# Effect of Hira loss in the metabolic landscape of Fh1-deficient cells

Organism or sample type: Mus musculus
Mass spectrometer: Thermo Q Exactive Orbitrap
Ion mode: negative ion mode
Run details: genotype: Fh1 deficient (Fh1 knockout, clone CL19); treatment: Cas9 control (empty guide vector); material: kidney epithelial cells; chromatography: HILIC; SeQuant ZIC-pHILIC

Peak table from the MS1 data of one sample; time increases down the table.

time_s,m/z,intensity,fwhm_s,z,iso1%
519,308.116,3.6e5,12,-,-
519,245.096,3.5e5,10,-,-
519,244.120,3.3e5,41,-,-
519,298.129,2.9e5,14,-,-
519,376.093,2.3e5,15,-,-
519,540.228,1.6e5,13,-,-
519,470.180,1.4e5,8,-,-
519,178.018,1.4e5,14,-,-
519,140.987,7.4e4,59,-,-
519,134.047,6.7e4,10,-,-
520,307.095,2.5e5,16,-,-
520,375.155,2.4e5,14,-,-
520,188.093,1.7e5,28,-,-
520,342.136,1.5e5,24,-,-
520,185.065,1.4e5,94,-,-
520,271.083,1.4e5,37,-,-
520,90.028,1.3e5,30,-,-
520,244.099,1.3e5,8,-,-
520,205.160,1.2e5,62,-,-
520,277.109,8.6e4,43,-,-
520,238.010,8.4e4,10,-,-
520,322.095,8.0e4,9,-,-
520,313.094,7.0e4,7,-,-
521,311.110,6.8e5,15,1,15
521,74.025,6.7e5,12,-,-
521,74.530,4.3e5,16,-,-
521,280.104,3.7e5,12,-,-
521,119.048,2.9e5,12,-,-
521,141.003,2.6e5,42,-,-
521,486.165,1.5e5,15,-,-
521,278.982,1.3e5,36,-,-
521,402.089,1.1e5,12,-,-
521,177.092,1.1e5,60,-,-
521,259.986,1.1e5,35,-,-
521,184.109,1.1e5,63,-,-
521,247.138,9.9e4,8,-,-
521,188.057,9.7e4,24,-,-
521,130.096,9.6e4,6,-,-
521,586.243,8.7e4,12,-,-
521,312.146,8.5e4,27,-,-
521,154.051,8.2e4,10,-,-
521,323.080,8.0e4,21,-,-
521,183.039,7.4e4,8,-,-
522,87.009,6.6e5,24,-,-
522,383.101,6.0e5,24,1,16
522,265.149,5.3e5,45,-,-
522,445.084,4.5e5,25,-,-
522,360.012,3.6e5,31,-,-
522,140.011,2.1e5,42,-,-
522,226.109,1.9e5,73,-,-
522,196.029,1.7e5,14,-,-
522,222.062,1.6e5,38,-,-
522,155.002,1.6e5,44,-,-
522,199.098,1.5e5,129,-,-
522,255.088,1.4e5,21,-,-
522,325.185,1.3e5,35,-,-
522,118.017,1.1e5,15,-,-
522,449.167,1.1e5,38,-,-
522,328.126,1.1e5,10,-,-
522,358.082,1.0e5,9,-,-
522,344.151,9.5e4,28,-,-
522,158.044,9.4e4,16,-,-
522,468.154,9.1e4,8,-,-
522,383.120,8.6e4,15,-,-
522,208.098,8.1e4,17,-,-
522,566.246,7.9e4,12,-,-
522,336.131,7.4e4,9,-,-
522,531.185,7.1e4,7,-,-
523,205.053,2.0e5,35,-,-
523,444.087,1.5e5,21,-,-
523,91.778,1.4e5,24,-,-
523,397.117,1.4e5,14,-,-
523,196.098,1.1e5,40,-,-
523,166.062,1.0e5,10,-,-
523,270.100,1.0e5,28,-,-
523,285.099,8.9e4,21,-,-
523,196.062,8.4e4,13,-,-
523,271.119,8.3e4,55,-,-
523,384.120,7.8e4,12,-,-
523,174.049,7.1e4,20,-,-
524,71.014,7.1e5,20,-,-
524,546.174,3.3e5,18,-,-
524,172.143,2.0e5,126,-,-
524,257.067,1.3e5,45,-,-
524,155.083,7.0e4,45,-,-
526,277.034,4.8e5,31,-,-
526,282.034,1.9e5,36,-,-
526,385.117,1.7e5,18,-,-
526,95.014,1.6e5,45,-,-
526,94.038,1.0e5,17,-,-
526,258.099,1.0e5,10,-,-
527,211.062,2.1e5,51,-,-
527,382.105,1.7e5,16,-,-
527,216.060,1.4e5,44,-,-
527,217.072,1.3e5,13,-,-
527,158.054,9.4e4,65,-,-
527,110.976,8.4e4,17,-,-
527,419.177,8.4e4,15,-,-
527,379.125,8.0e4,9,-,-
527,406.173,7.6e4,9,-,-
528,80.917,3.4e5,14,-,-
528,259.083,2.0e5,50,-,-
528,110.000,1.1e5,15,-,-
528,177.041,7.9e4,21,-,-
528,266.152,7.8e4,48,-,-
528,141.012,6.8e4,13,-,-
528,647.248,6.8e4,9,-,-
528,82.030,6.7e4,9,-,-
528,300.146,6.7e4,8,-,-
528,252.136,6.7e4,23,-,-
529,194.119,1.8e5,34,-,-
529,217.036,1.2e5,41,-,-
530,242.104,2.0e5,48,-,-
530,310.115,1.1e5,8,-,-
530,78.959,8.8e4,16,-,-
530,144.039,8.7e4,16,-,-
530,197.082,8.1e4,10,-,-
531,308.099,7.7e5,20,-,-
531,382.049,7.3e5,8,-,-
531,297.973,5.8e5,20,-,-
531,87.009,5.3e5,10,-,-
531,211.134,1.1e5,84,-,-
531,265.048,1.1e5,5,-,-
531,231.051,9.1e4,10,-,-
531,298.973,8.3e4,7,-,-
531,166.045,7.5e4,27,-,-
533,96.970,8.1e5,21,-,-
533,73.029,4.7e5,17,-,-
533,436.114,2.5e5,22,-,-
533,92.022,1.3e5,10,-,-
533,375.951,1.1e5,7,-,-
533,482.093,9.3e4,5,-,-
533,206.011,6.6e4,13,-,-
534,271.005,6.2e5,15,-,-
534,299.970,1.0e5,8,-,-
534,431.092,7.2e4,10,-,-
534,153.092,6.9e4,14,-,-
534,221.985,6.7e4,13,-,-
535,585.126,1.8e5,13,-,-
535,337.092,1.7e5,16,-,-
535,309.103,8.5e4,10,-,-
535,264.161,8.2e4,12,-,-
536,126.012,8.2e5,8,-,-
536,123.902,6.6e5,75,-,-
536,521.035,1.1e5,9,-,-
536,221.150,1.0e5,73,-,-
537,125.024,7.8e5,5,-,-
537,141.020,5.7e5,5,-,-
537,111.009,3.9e5,5,-,-
537,97.030,3.7e5,5,-,-
537,125.036,2.7e5,5,-,-
537,125.900,2.4e5,15,-,-
537,83.014,2.3e5,18,-,-
537,123.009,2.1e5,7,-,-
537,306.067,2.0e5,20,-,-
537,99.009,1.9e5,20,-,-
537,151.040,1.9e5,5,-,-
537,123.057,1.7e5,25,-,-
537,245.067,1.5e5,92,-,-
537,492.121,1.3e5,10,-,-
537,140.036,1.3e5,10,-,-
537,136.041,1.3e5,9,-,-
537,124.021,1.2e5,6,-,-
537,501.049,1.1e5,7,-,-
537,710.140,8.8e4,9,-,-
537,108.046,8.7e4,6,-,-
537,138.056,8.1e4,62,-,-
537,108.022,7.3e4,9,-,-
538,499.053,6.5e5,9,-,-
538,624.068,3.1e5,8,-,-
538,106.981,1.9e5,13,-,-
538,749.083,1.7e5,6,-,-
538,178.816,1.5e5,24,-,-
538,460.111,1.4e5,13,-,-
538,194.050,1.3e5,9,-,-
538,555.156,1.1e5,27,-,-
538,237.092,1.0e5,16,-,-
538,126.056,9.2e4,15,-,-
538,185.093,8.2e4,20,-,-
539,79.956,3.3e5,17,-,-
539,433.114,1.7e5,13,-,-
539,170.046,9.1e4,10,-,-
541,113.025,9.7e5,8,-,-
541,125.005,5.8e5,8,-,-
541,631.141,2.1e5,9,-,-
541,286.061,1.8e5,17,-,-
541,505.108,9.3e4,5,-,-
541,131.072,6.8e4,16,-,-
542,79.957,5.4e5,13,-,-
542,87.009,5.2e5,10,-,-
542,506.126,3.6e5,10,-,-
542,125.900,3.0e5,5,-,-
542,185.155,2.0e5,545,-,-
542,756.155,1.4e5,9,-,-
543,164.000,2.4e5,13,-,-
543,180.841,1.5e5,9,-,-
543,141.092,1.4e5,67,-,-
543,294.070,1.2e5,17,-,-
543,223.029,1.0e5,43,-,-
543,122.033,1.0e5,43,-,-
